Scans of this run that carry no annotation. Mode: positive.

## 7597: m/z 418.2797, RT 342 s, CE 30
88.1120	999
74.0964	393
59.0603	328
234.8707	288
68.8837	287

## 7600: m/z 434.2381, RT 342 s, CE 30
88.1120	999
99.0441	591
149.0229	529
104.6429	498
99.4979	451
75.2193	440
57.7829	426
89.5218	416
67.4145	403

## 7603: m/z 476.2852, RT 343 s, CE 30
88.1124	999
102.1272	943
59.0602	828
73.9836	612
376.2173	610
97.0646	603

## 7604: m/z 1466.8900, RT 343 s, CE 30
1431.9153	999
166.1589	502
1430.9493	285
216.1230	213
367.2598	116
1432.9053	100
298.2004	97
285.1823	63
167.1624	59
159.1051	59
202.1076	52
261.9801	50
439.9775	49
423.8089	49

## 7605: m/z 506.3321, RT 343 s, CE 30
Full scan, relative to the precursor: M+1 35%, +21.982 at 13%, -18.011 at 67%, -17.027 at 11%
88.1119	999
59.0604	578
108.5994	389

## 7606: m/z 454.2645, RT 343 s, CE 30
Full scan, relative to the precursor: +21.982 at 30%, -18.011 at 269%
171.6527	999
78.8676	788
245.5570	704
65.3464	691
65.8099	679

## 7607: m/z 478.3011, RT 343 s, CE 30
88.1119	999
59.0603	65
113.0595	54
99.0438	48

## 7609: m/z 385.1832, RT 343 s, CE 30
109.0646	999
88.1118	945
97.0651	635
170.1187	489
75.9437	476

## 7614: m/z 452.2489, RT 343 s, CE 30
154.1477	999
95.0996	955
181.1654	911
77.6004	870

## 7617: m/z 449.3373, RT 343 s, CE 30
59.0602	999
88.1121	398
176.9780	201
283.2857	171

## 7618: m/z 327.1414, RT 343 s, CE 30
88.1117	999
61.7470	825
80.7576	821
97.1219	790

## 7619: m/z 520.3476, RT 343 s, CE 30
88.1122	999
97.0650	877
102.1274	703
346.1079	653
71.0322	576

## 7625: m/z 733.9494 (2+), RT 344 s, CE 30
715.9606	999
716.4618	619
216.1231	313
166.1587	262
1265.7631	253
1266.7673	145
608.9016	141
485.2883	122
202.1073	117
1133.7256	102
716.9666	101
367.2605	99
850.5419	98
609.4041	97

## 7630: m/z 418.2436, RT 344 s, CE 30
88.1119	999
102.1272	626
52.7863	492
103.1239	414
161.2157	381

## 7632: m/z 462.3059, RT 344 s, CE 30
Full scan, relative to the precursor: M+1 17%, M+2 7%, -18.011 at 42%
88.1121	999
102.1277	627
99.0444	399
59.0606	382
405.3860	353
306.9134	329
221.2519	327
72.9456	315
123.0809	304
208.9969	297

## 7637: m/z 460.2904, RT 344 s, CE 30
119.0855	999
88.1122	985
346.3586	391
75.9795	385
186.7974	344

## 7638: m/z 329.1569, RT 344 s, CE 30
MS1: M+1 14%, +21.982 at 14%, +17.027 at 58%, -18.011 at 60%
308.9349	999
74.0619	965
105.5924	954
190.4373	950
100.6311	930
276.8172	814

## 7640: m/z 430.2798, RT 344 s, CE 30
88.1121	999
328.8985	275
223.0677	263
334.8925	236

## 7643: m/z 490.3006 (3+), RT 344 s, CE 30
216.1216	999
202.1064	852
1443.3683	733
633.3853	630
913.9473	615

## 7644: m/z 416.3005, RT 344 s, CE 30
88.1122	999
119.0853	478
74.0966	338
208.7606	336
165.1093	324
159.8885	314
239.9722	287

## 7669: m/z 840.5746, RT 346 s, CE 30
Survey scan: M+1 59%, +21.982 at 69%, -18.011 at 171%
184.0731	999
185.0749	23
125.0002	18
101.9604	13
766.2377	13
104.1070	12

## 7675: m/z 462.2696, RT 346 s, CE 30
88.1122	999
102.1277	683
297.1830	397
67.0459	394
218.0095	372

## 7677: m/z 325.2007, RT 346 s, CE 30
54.0052	999
143.0318	923
57.9488	869

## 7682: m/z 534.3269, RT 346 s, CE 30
88.1119	999
102.1274	646
59.0605	616
429.9941	486
154.8160	476
393.1711	462
276.1534	443
252.0811	422

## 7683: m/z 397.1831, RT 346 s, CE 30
209.0778	999
59.0605	898
369.9900	730
53.0327	725
148.8553	715

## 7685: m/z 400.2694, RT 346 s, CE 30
88.1120	999
70.2295	286
271.7362	256
355.5464	241
70.3056	223

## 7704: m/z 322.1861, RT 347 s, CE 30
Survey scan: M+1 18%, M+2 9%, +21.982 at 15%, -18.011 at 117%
128.2910	999
61.8104	843
274.1289	828
97.0646	802
89.1905	768
305.7647	722

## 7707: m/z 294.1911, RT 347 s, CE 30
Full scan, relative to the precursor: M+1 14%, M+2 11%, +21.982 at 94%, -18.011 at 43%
137.5404	999
79.4946	972
90.4056	931

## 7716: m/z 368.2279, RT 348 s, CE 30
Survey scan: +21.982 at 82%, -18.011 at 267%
114.5155	999
176.2369	959
74.5707	942
175.3003	877

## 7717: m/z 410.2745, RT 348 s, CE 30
102.1279	999
56.9782	854
95.9724	846
284.8554	836
323.0228	824
251.7837	812
248.1484	807
167.8589	801
69.8958	800
217.0465	786
203.8879	781
154.8289	778
311.7709	760
140.8528	758

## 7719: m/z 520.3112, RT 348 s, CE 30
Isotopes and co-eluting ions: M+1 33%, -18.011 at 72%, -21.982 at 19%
88.1120	999
102.1276	591
66.9280	464
465.8566	432

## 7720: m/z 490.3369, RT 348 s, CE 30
88.1120	999
417.2536	542
59.0604	478
361.1918	432

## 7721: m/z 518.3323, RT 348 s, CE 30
361.1927	999
417.2538	751
473.3162	516
88.1121	157
305.1298	90
466.1577	81
139.0633	75

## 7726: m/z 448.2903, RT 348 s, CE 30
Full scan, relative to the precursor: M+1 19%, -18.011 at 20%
88.1118	999
97.0648	245
157.8199	155
151.0200	143

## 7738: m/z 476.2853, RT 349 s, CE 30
88.1117	999
59.0606	757
118.0205	596
56.0529	572
159.0435	571

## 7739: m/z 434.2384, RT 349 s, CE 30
88.1120	999
74.0964	658
261.5135	458
84.4525	354
124.5250	338
62.7564	312
210.1040	309

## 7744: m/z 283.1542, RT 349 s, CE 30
104.9918	999
283.1520	955
88.0654	833
64.2177	754

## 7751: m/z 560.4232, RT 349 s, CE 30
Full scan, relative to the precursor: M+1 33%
88.1119	999
485.0518	33
70.7499	27
250.6910	27
107.4655	26
249.5065	25
85.8960	25
79.1892	24
79.3654	24

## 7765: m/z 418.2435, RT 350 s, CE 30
88.1122	999
362.1979	783
59.0603	650
123.0802	507
176.0710	424
391.2591	378
178.8804	360
128.0894	341

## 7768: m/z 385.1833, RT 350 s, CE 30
88.1123	999
109.0638	853
97.0650	849
123.0417	594
156.1659	470
57.0870	463
332.6954	432

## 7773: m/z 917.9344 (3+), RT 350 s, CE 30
917.9370	999
202.1076	155
476.3193	125
617.9091	124
1284.8192	122
1151.7391	114
817.5326	108
285.1813	107
1285.3126	92
385.2709	85
759.5107	84
367.2582	77
517.3517	71
768.4573	70

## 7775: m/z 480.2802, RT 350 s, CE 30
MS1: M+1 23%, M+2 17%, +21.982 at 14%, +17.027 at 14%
88.1120	999
81.9755	325
120.9665	299
147.9660	290

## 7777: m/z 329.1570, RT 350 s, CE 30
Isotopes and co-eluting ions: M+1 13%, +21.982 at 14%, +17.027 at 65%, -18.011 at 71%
244.9942	999
84.3256	980
246.6339	976
73.4557	925
234.6105	907
89.8941	865

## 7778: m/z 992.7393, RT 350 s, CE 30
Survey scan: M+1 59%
845.9801	999
611.0534	991
286.7725	943
119.0851	890

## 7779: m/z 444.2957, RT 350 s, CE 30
88.1120	999
350.4935	346
102.1274	332
229.7957	312
346.5566	312
55.3497	309
101.2226	298
79.3688	286
93.1969	285

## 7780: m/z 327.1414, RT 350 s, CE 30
116.7228	999
62.7322	983
128.2132	905
212.4179	818
172.4293	814
57.1100	790
59.5168	771
87.2079	745

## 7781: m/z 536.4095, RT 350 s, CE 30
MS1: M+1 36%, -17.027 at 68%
536.4097	999
436.3196	462
396.2889	190
59.0602	67
424.6671	56

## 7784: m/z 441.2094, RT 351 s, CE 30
109.1006	999
242.8581	933
191.7789	929
311.8997	924

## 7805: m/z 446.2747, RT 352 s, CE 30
88.1118	999
59.0602	250
102.1276	243
295.5638	168

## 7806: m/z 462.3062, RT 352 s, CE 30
88.1122	999
102.1277	731
97.0647	633
59.0604	490
99.0436	445
459.2089	434
215.8230	403
348.6612	380

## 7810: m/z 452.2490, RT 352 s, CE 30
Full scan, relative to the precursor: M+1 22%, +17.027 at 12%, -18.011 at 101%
133.0855	999
53.6738	846
75.5454	693

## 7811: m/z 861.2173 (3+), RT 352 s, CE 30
861.2216	999
216.1229	845
202.1079	453
184.0734	406
617.9081	249
485.2878	240
285.1807	221
723.1440	204
850.5413	202
790.1794	192
1199.7446	180
284.1846	173
790.5097	167
1142.7405	162

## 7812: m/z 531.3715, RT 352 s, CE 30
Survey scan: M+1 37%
59.0603	999
243.2597	95
81.6650	84
423.5253	83
159.6127	78

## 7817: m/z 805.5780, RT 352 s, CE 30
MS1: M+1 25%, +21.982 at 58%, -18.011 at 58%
184.0732	999
185.0759	128
216.1239	83
123.1161	54
202.1081	41
622.4560	39

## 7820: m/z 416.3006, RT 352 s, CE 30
88.1121	999
361.1926	649
75.0012	339
405.3597	313
406.6661	298

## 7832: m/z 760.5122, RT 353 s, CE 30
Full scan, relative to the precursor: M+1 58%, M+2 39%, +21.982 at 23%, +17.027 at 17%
184.0729	999
619.4962	681
293.2125	657
559.0009	113
221.2193	111
99.0813	109

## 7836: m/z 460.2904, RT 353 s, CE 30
119.0856	999
88.1119	896
59.0603	683
102.1277	399
424.0043	356
92.9161	281

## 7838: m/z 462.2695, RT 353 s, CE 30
88.1119	999
97.0647	441
102.1278	424
59.0605	367
74.0961	351
330.2251	310
113.0592	293

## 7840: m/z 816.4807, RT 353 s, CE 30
184.0731	999
86.0965	30
124.9998	18
185.0764	17
728.4852	14
782.5655	13
359.2574	13

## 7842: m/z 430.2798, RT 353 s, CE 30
88.1119	999
58.2435	343
66.3224	341

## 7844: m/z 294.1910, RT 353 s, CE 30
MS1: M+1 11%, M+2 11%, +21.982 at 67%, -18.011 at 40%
247.7969	999
92.8521	932
247.1297	913
256.5263	863
102.3968	851
51.5748	811

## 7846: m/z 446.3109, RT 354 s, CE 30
88.1120	999
59.0601	374
64.4345	253
320.8796	247
68.1257	246
125.8121	221
87.3597	218
67.7459	212
197.7402	211
120.2874	209
129.7283	192

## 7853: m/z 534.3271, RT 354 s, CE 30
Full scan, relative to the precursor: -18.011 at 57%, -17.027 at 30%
88.1119	999
59.0605	789
74.0961	611
143.8259	555

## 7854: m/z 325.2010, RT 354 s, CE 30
97.0640	999
70.8389	975
119.8420	903
80.4457	792
215.6167	691

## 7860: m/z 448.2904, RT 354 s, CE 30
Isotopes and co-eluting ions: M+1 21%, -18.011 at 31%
88.1119	999
99.0440	230
328.6292	135
54.2527	128
79.6547	119
153.8141	112
261.5914	108
118.2612	106

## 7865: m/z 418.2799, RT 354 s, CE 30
88.1121	999
74.0964	468
97.0651	446
362.1967	382
241.9449	364
316.8459	335

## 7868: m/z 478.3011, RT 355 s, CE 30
88.1120	999
59.0604	95
70.0267	89
430.4215	77

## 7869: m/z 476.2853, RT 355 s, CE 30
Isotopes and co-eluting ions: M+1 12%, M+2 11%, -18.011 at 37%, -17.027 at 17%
88.1121	999
59.0602	558
327.1859	459
87.9252	458
72.0391	443
131.9889	438
68.9828	407
247.2280	395

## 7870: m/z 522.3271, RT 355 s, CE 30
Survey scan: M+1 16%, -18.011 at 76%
88.1120	999
466.0856	524
244.1127	512
363.9163	499

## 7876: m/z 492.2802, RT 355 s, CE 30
88.1119	999
102.1276	963
74.0966	341
227.7639	337
59.0603	283
95.0353	282

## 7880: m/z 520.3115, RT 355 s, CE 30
88.1120	999
59.0604	418
97.0647	417
99.0436	330

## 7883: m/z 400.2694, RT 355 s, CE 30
88.1120	999
319.7058	324
95.0860	306
314.8323	300
162.8814	269
328.2256	260

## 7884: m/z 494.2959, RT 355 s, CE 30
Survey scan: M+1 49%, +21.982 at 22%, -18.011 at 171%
144.8458	999
105.0721	961
163.0940	926
468.1216	923
313.8810	875

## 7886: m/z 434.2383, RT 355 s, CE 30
88.1120	999
283.9312	475
345.7498	378
150.9844	349

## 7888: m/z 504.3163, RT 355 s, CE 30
88.1120	999
59.0603	557
70.8999	366
369.6667	328
95.0861	267

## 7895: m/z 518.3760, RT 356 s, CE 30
88.1119	999
417.2570	679
473.3170	679
361.1935	605
59.0602	468
123.0801	435
202.1072	431
250.8468	380
461.0090	379

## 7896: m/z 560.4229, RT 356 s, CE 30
88.1118	999
542.0987	173
355.0496	166
238.9931	165
346.8027	165

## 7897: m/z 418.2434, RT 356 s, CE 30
88.1124	999
123.0798	614
74.0964	520
59.0602	500
107.9840	385
116.1349	358
60.0809	346

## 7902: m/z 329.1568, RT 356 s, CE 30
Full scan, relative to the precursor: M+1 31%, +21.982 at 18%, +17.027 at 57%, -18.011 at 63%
329.1582	999
235.9944	714
197.0781	678
288.7665	541
61.9192	516

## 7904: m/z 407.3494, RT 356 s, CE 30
407.3480	999
97.0649	182
253.2960	160
51.9351	154

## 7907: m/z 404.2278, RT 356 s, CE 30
88.1121	999
317.0866	327
376.7703	319
305.0522	309
94.0473	287
341.3167	274

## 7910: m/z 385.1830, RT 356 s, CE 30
97.0648	999
88.1119	864
109.0648	649
162.9238	484
83.0495	456
170.9046	424

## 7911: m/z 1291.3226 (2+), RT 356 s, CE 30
1291.3284	999
216.1226	627
1292.8267	304
285.1819	258
202.1074	217
385.2704	191
298.2003	190
668.4522	190
499.2985	177
367.2578	177
485.2874	165
284.1869	155
467.3456	125
1185.2728	119

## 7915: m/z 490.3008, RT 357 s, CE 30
88.1120	999
378.1917	843
434.2498	423
377.1895	406
74.0964	346
159.0542	281
89.8617	262
388.7187	253

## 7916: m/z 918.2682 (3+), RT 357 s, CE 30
918.2723	999
202.1078	150
760.0004	134
284.1862	120
385.2685	116
617.9048	100
817.5243	99
618.4094	96
1434.9176	91
485.2863	90
817.2048	88
658.9490	87
285.1829	87
868.5485	83

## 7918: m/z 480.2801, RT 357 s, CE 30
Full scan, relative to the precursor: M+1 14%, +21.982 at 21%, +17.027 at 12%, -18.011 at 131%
88.1120	999
155.9874	582
97.0653	577
259.8931	519
101.0984	518

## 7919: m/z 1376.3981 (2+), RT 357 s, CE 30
1376.4041	999
385.2692	158
668.4432	86
285.1824	81
1225.8147	79
202.1077	71
2285.4236	66
2568.6064	61
1718.1071	58
2567.5708	57
951.6172	56
1184.7548	55
2002.2720	54
1184.2692	51

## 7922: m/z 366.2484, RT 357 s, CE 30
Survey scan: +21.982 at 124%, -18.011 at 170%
101.9325	999
72.7794	971
116.5275	957
223.9426	927
205.4663	907
76.5463	898
205.3525	883
326.8867	874
62.5516	835

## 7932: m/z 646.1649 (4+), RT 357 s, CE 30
646.1658	999
216.1226	448
202.1078	406
334.7283	236
762.4917	202
485.2882	201
284.1855	186
768.4586	144
592.8914	140
592.6357	137
800.5036	134
601.3918	122
762.8259	119
544.6749	114

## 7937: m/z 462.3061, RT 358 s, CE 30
88.1120	999
102.1276	770
320.0793	439
97.0651	370
123.0799	341
80.0668	317

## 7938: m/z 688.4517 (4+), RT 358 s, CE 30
688.4536	999
202.1077	288
375.7682	270
476.3189	251
868.5552	250
334.7290	242
601.0610	235
859.5532	196
485.2852	195
284.1866	194
857.2169	191
601.7285	170
601.3972	165
869.5558	139

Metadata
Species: Caenorhabditis elegans
MS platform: Thermo Orbitrap ID-X Tribrid
Method: positive mode lipidomics, C18
Genotype: osm-8(dr170) mutant
Material: whole worms (day 1 adults)
Time: day 1 adult
Medium: NGM plates with OP50, 51 mM NaCl
Sample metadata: sample source: C.Elegans tissue
Project: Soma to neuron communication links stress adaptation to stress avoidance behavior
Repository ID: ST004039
